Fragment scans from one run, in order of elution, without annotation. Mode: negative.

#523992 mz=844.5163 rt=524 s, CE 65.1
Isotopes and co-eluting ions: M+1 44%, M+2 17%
<mz_array>183.011 184.015 325.183 326.186 327.182</mz_array>
<intensity_array>14 2 100 19 5</intensity_array>

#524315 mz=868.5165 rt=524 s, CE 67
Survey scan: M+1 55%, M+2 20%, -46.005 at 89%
<mz_array>183.011 184.015 325.182 326.186 327.179</mz_array>
<intensity_array>16 3 100 29 7</intensity_array>

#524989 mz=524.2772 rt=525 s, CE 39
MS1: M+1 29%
<mz_array>121.101 140.001 140.010 152.996 168.043 196.035 224.066 231.209 241.212 253.216 256.237 303.233 304.988 308.999 327.235 337.007 390.969 400.985</mz_array>
<intensity_array>8 16 12 19 27 32 29 7 14 100 9 53 7 8 7 9 7 7</intensity_array>

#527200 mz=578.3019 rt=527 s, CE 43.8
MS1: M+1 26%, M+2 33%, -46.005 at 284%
<mz_array>152.994 168.027 168.042 210.160 218.165 224.067 225.065 242.079 259.239 260.245 260.962 282.980 286.211 303.174 303.232 304.231 305.238 306.250</mz_array>
<intensity_array>19 10 33 5 6 36 11 13 23 7 6 7 7 7 100 33 22 12</intensity_array>

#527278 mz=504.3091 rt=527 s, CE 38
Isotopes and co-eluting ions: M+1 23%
<mz_array>152.996 168.043 199.021 224.069 279.231 280.236 281.245 282.253 464.961</mz_array>
<intensity_array>5 14 3 14 100 33 13 7 3</intensity_array>

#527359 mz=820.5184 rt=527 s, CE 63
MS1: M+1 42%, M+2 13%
<mz_array>183.011 325.184 326.185 327.182</mz_array>
<intensity_array>12 100 20 5</intensity_array>

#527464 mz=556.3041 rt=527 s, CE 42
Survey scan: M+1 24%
<mz_array>152.993 168.040 224.068 242.078 262.180 279.231 280.234 281.247 282.250 312.927</mz_array>
<intensity_array>5 5 15 4 2 100 26 77 18 2</intensity_array>

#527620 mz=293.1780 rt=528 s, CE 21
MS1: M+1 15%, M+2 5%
<mz_array>109.967 140.993 141.130 161.005 183.007 184.018 190.988 197.025 198.007 209.001 214.993 216.988 228.979 250.991 251.051 256.956 273.974 293.178</mz_array>
<intensity_array>2 3 7 3 10 12 4 4 4 3 2 2 6 2 2 4 2 100</intensity_array>

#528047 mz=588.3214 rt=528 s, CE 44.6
<mz_array>152.997 168.041 191.107 224.068 224.171 255.233 259.244 278.970 281.003 287.987 301.008 303.231 304.237 305.251 348.007 382.999 414.973 427.113</mz_array>
<intensity_array>15 8 8 28 9 10 25 8 8 10 9 100 17 22 8 11 8 10</intensity_array>

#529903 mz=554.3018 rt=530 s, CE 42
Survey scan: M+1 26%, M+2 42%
<mz_array>152.996 168.042 224.050 224.069 242.078 279.233 280.235 281.248 282.251</mz_array>
<intensity_array>3 5 3 10 2 100 21 34 7</intensity_array>

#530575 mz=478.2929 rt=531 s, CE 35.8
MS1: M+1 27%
<mz_array>152.995 168.042 224.068 255.233 256.236</mz_array>
<intensity_array>2 4 8 100 20</intensity_array>

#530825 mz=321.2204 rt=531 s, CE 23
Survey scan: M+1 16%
<mz_array>119.050 170.004 183.012 184.020 197.027 198.035 209.094 321.219</mz_array>
<intensity_array>3 5 100 8 7 4 4 9</intensity_array>

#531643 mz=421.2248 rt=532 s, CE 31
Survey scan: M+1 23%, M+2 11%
<mz_array>104.047 122.028 145.092 152.150 157.081 164.904 232.988 274.124 282.975 287.999 292.978 311.167 314.988 326.184 340.995 352.976 382.958 383.328</mz_array>
<intensity_array>64 81 84 66 59 89 81 86 65 78 68 77 100 60 65 70 95 66</intensity_array>

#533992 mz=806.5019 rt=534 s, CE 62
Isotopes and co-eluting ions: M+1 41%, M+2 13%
<mz_array>183.010 184.017 311.168 312.171 313.167</mz_array>
<intensity_array>12 5 100 20 7</intensity_array>

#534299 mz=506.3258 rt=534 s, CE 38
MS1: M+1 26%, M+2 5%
<mz_array>152.992 158.983 168.041 224.069 242.080 279.227 280.232 281.248 282.202 282.217 282.251 319.988</mz_array>
<intensity_array>6 2 6 10 2 2 2 100 3 2 21 2</intensity_array>

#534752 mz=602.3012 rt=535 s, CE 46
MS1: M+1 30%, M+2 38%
<mz_array>121.075 152.995 168.045 177.166 224.068 226.162 233.000 242.060 242.077 255.210 283.229 283.244 284.247 296.228 327.198 327.235 329.246 400.293</mz_array>
<intensity_array>12 16 21 17 100 10 13 12 24 11 13 15 11 11 10 28 23 10</intensity_array>

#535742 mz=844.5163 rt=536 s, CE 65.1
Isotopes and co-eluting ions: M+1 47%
<mz_array>183.011 184.017 325.183 326.187 327.180</mz_array>
<intensity_array>12 2 100 19 7</intensity_array>

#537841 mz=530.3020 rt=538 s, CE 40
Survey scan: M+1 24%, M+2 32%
<mz_array>168.042 224.068 255.232 255.315 256.235</mz_array>
<intensity_array>2 7 100 3 16</intensity_array>

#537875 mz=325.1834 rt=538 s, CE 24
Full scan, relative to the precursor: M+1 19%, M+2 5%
<mz_array>119.049 170.002 183.012 184.015 197.028 198.024 226.068 325.184</mz_array>
<intensity_array>5 3 66 9 3 2 2 100</intensity_array>

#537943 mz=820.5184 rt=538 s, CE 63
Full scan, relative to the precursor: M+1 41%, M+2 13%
<mz_array>183.012 325.184 326.186 327.182</mz_array>
<intensity_array>12 100 18 5</intensity_array>

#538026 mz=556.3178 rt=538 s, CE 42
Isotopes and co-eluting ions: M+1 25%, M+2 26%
<mz_array>152.993 168.042 224.070 242.078 279.233 280.235 281.248 282.251 283.256</mz_array>
<intensity_array>4 7 12 3 13 4 100 20 2</intensity_array>

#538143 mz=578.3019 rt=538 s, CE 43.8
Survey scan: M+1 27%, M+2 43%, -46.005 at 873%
<mz_array>131.073 135.075 152.998 168.041 177.093 205.191 218.200 219.140 224.021 224.068 229.184 242.078 259.243 303.188 303.232 304.233 305.247 306.252</mz_array>
<intensity_array>6 6 17 29 10 5 5 6 8 50 5 27 17 13 100 35 49 15</intensity_array>

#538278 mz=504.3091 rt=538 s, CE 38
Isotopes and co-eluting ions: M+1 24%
<mz_array>134.983 152.993 168.043 224.069 242.077 261.219 279.232 280.237 281.248 281.291 282.253</mz_array>
<intensity_array>4 12 10 18 2 2 64 20 100 3 23</intensity_array>

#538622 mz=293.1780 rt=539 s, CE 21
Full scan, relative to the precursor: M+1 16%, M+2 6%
<mz_array>155.089 155.984 183.012 184.016 192.095 200.990 206.990 222.990 228.984 242.984 249.167 252.936 253.082 273.996 274.977 275.133 276.983 293.178</mz_array>
<intensity_array>3 5 9 6 6 4 4 3 3 3 2 4 5 3 2 3 4 100</intensity_array>

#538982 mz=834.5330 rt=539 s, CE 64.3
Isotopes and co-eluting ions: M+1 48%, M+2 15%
<mz_array>183.012 339.199 340.202 341.198</mz_array>
<intensity_array>15 100 24 5</intensity_array>

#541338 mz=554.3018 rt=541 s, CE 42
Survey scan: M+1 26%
<mz_array>152.995 168.042 224.069 279.232 280.236 281.248 282.251</mz_array>
<intensity_array>4 6 11 37 7 100 17</intensity_array>

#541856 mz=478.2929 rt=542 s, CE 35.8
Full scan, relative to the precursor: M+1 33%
<mz_array>152.995 168.043 224.069 255.233 256.236</mz_array>
<intensity_array>3 3 8 100 21</intensity_array>

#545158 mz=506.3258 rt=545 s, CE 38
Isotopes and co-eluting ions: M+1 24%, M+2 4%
<mz_array>152.997 168.043 224.069 280.235 281.200 281.249 282.209 282.252</mz_array>
<intensity_array>4 5 6 3 3 100 2 17</intensity_array>

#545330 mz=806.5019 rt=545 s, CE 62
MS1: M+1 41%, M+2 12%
<mz_array>183.012 184.019 311.168 312.170 313.167 325.185</mz_array>
<intensity_array>13 4 100 23 6 4</intensity_array>

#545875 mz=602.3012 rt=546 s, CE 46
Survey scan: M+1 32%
<mz_array>108.901 109.102 113.001 121.082 152.994 168.042 216.989 224.067 229.162 242.077 283.241 315.996 327.232 329.248 330.249 355.983 364.975 463.984</mz_array>
<intensity_array>28 14 12 12 54 74 12 100 15 19 15 14 23 63 14 12 13 11</intensity_array>

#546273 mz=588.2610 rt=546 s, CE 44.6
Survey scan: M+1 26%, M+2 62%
<mz_array>122.974 152.995 168.040 224.069 255.232 266.982 302.985 303.212 303.233 305.208 305.251 306.200 306.251 323.162 326.089 342.980 396.883 454.984</mz_array>
<intensity_array>21 34 59 94 92 30 27 46 78 36 100 23 34 31 21 27 21 22</intensity_array>

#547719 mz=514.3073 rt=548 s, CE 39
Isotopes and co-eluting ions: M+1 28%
<mz_array>152.992 168.043 169.043 224.069 225.072 239.237 240.238 241.219 306.981 328.982 375.230 377.244 378.251 464.312 465.314 466.293 466.330 467.335</mz_array>
<intensity_array>18 100 11 52 9 82 17 6 5 5 5 30 5 24 8 12 65 19</intensity_array>

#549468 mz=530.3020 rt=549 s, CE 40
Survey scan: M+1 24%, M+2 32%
<mz_array>168.042 224.069 255.233 256.237</mz_array>
<intensity_array>2 9 100 23</intensity_array>

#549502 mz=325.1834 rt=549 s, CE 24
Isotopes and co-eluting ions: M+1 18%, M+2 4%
<mz_array>119.049 170.002 183.012 183.054 184.018 184.983 197.029 198.038 262.224 325.184</mz_array>
<intensity_array>3 2 53 2 8 1 2 1 1 100</intensity_array>

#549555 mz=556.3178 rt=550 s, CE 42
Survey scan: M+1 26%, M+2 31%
<mz_array>168.041 224.069 242.075 279.229 281.249 282.251 283.259</mz_array>
<intensity_array>4 10 2 2 100 18 3</intensity_array>

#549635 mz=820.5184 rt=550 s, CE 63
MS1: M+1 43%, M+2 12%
<mz_array>183.012 184.019 325.184 326.147 326.187 327.183</mz_array>
<intensity_array>12 4 100 2 20 6</intensity_array>

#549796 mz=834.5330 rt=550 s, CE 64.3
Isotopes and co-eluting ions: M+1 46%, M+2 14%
<mz_array>183.012 339.199 340.202 341.199</mz_array>
<intensity_array>15 100 19 7</intensity_array>

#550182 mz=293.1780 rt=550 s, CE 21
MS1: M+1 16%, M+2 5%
<mz_array>129.150 147.026 170.925 178.992 182.993 183.015 184.007 188.990 207.007 209.005 214.998 233.186 237.105 244.970 250.052 251.232 252.997 293.178</mz_array>
<intensity_array>3 2 3 4 2 15 3 1 8 2 4 2 3 4 3 3 2 100</intensity_array>

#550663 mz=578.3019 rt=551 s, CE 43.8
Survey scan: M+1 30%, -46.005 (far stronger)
<mz_array>152.995 161.098 162.841 168.043 169.045 205.194 224.068 225.048 225.072 242.079 303.232 304.217 304.239 305.248 306.251 307.261 352.975 358.988</mz_array>
<intensity_array>8 3 6 19 7 5 36 3 8 10 37 4 9 100 22 7 4 3</intensity_array>

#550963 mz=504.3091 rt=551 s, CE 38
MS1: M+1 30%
<mz_array>152.995 168.042 224.069 279.232 281.248 282.252</mz_array>
<intensity_array>4 6 9 8 100 22</intensity_array>

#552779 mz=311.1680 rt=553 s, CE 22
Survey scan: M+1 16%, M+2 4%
<mz_array>119.047 120.053 170.005 181.004 183.012 184.020 185.013 197.025 198.036 199.024 239.078 247.207 248.206 254.091 283.250 311.168</mz_array>
<intensity_array>2 2 2 1 54 18 3 2 1 2 2 2 2 2 2 100</intensity_array>

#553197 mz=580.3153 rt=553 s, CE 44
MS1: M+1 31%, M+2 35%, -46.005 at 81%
<mz_array>112.996 149.006 152.967 152.997 168.043 224.068 242.078 287.239 302.987 303.230 305.199 305.248 306.252 307.262 308.266 352.981 370.993 376.986</mz_array>
<intensity_array>4 3 4 10 11 40 4 4 5 6 7 100 27 33 4 4 4 4</intensity_array>

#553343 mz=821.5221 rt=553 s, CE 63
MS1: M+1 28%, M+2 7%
<mz_array>112.985 130.990 183.012 184.016 185.007 186.011 325.185 326.187 327.182 340.203</mz_array>
<intensity_array>4 3 22 9 2 2 100 98 24 2</intensity_array>

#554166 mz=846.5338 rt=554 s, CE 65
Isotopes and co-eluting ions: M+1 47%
<mz_array>183.011 184.017 325.184 326.187 327.184 339.200 353.215</mz_array>
<intensity_array>13 4 100 20 6 7 3</intensity_array>

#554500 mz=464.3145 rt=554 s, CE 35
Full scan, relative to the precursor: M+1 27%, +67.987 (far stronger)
<mz_array>125.090 152.994 168.041 169.047 206.813 210.989 224.068 239.237 240.239 278.988 292.967 329.238 331.222 339.193 377.246 378.229 386.983 464.313</mz_array>
<intensity_array>11 31 100 12 9 7 31 74 14 8 8 8 10 14 30 8 8 11</intensity_array>

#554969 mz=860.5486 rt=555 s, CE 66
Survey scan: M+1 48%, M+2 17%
<mz_array>183.011 184.017 311.168 325.179 339.199 340.204 341.199</mz_array>
<intensity_array>14 2 4 4 100 24 8</intensity_array>

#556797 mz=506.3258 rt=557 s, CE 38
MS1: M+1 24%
<mz_array>152.995 168.041 224.069 281.248 282.229 282.251 283.262</mz_array>
<intensity_array>8 8 17 100 6 22 10</intensity_array>

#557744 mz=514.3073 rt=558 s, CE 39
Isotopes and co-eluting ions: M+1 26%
<mz_array>152.995 168.043 169.046 224.068 225.074 239.238 240.237 255.236 375.228 377.246 378.250 395.253 464.314 465.280 465.318 466.329 467.334 514.312</mz_array>
<intensity_array>12 100 4 54 6 69 9 4 6 17 5 5 23 4 10 59 15 4</intensity_array>

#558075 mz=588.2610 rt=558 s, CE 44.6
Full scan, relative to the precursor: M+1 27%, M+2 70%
<mz_array>111.046 116.066 130.986 154.898 194.987 204.988 240.954 255.232 256.235 272.036 289.976 298.991 305.244 306.248 320.991 324.991 325.191 528.999</mz_array>
<intensity_array>22 24 21 25 22 31 25 100 28 22 21 29 27 24 20 24 22 22</intensity_array>

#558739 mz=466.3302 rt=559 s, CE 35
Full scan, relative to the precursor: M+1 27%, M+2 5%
<mz_array>109.009 116.995 125.096 158.109 168.042 183.005 262.004 270.253 286.978 294.977 302.982 305.000 377.213 377.242 378.248 429.981 448.354 466.328</mz_array>
<intensity_array>14 10 12 17 100 11 9 13 10 10 10 10 10 70 10 12 12 58</intensity_array>

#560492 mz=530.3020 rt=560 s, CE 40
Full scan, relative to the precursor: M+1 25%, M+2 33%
<mz_array>152.995 168.041 224.069 255.233 255.316 256.236</mz_array>
<intensity_array>2 3 7 100 2 18</intensity_array>

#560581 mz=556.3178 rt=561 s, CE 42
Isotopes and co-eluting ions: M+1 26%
<mz_array>168.042 224.068 281.249 281.311 282.252 283.264 284.266</mz_array>
<intensity_array>6 9 100 2 21 26 5</intensity_array>

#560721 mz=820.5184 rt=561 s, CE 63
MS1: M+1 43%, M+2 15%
<mz_array>183.012 325.184 326.187 327.182 339.201 340.203</mz_array>
<intensity_array>13 100 23 6 6 2</intensity_array>

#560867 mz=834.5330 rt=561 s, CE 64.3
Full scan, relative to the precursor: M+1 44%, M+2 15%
<mz_array>183.012 184.016 325.183 339.200 340.203 341.199</mz_array>
<intensity_array>16 2 4 100 21 9</intensity_array>

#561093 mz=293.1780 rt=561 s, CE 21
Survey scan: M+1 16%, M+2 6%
<mz_array>119.049 128.997 140.998 183.013 188.986 191.060 192.115 203.038 204.993 206.974 244.984 248.996 252.979 254.981 255.006 255.123 256.983 293.179</mz_array>
<intensity_array>3 7 4 25 5 3 4 3 3 3 6 15 3 5 7 4 9 100</intensity_array>

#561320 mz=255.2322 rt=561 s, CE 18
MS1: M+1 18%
<mz_array>140.993 147.006 164.995 168.990 171.041 188.996 190.992 194.987 201.814 215.010 215.995 217.029 217.815 228.989 234.990 236.999 238.994 255.234</mz_array>
<intensity_array>8 3 7 2 5 4 7 4 2 6 2 2 2 6 8 6 4 100</intensity_array>

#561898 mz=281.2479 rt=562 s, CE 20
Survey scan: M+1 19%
<mz_array>116.996 125.076 126.032 127.030 129.999 140.993 166.986 195.048 196.015 216.994 239.030 240.033 240.987 242.069 244.987 262.991 265.028 281.249</mz_array>
<intensity_array>5 4 4 6 3 6 4 3 4 5 9 4 3 3 4 4 3 100</intensity_array>

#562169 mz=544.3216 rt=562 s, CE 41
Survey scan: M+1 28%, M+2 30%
<mz_array>168.041 224.069 242.078 269.248 270.252 271.246 403.260 492.346</mz_array>
<intensity_array>10 12 2 100 19 3 3 4</intensity_array>

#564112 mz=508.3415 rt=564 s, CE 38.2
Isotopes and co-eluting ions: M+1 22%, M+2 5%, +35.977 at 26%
<mz_array>152.994 168.045 224.069 242.080 281.247 282.250 283.209 283.264 284.266</mz_array>
<intensity_array>3 7 8 4 6 4 9 100 22</intensity_array>

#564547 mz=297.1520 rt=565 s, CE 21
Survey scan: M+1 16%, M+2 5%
<mz_array>119.048 139.160 153.131 182.988 183.011 184.016 185.001 185.021 186.011 190.991 194.973 239.075 251.243 252.240 253.232 253.254 278.983 297.152</mz_array>
<intensity_array>3 3 3 4 54 18 4 5 3 4 3 3 3 4 9 22 4 100</intensity_array>

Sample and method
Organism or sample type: Homo sapiens
Mass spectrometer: Agilent 6550 QTOF
Study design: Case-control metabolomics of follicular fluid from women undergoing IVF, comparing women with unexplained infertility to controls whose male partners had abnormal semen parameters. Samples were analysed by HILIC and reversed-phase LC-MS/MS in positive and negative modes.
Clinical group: unexplained infertility
Material: follicular fluid
Method: RPLC negative mode
Run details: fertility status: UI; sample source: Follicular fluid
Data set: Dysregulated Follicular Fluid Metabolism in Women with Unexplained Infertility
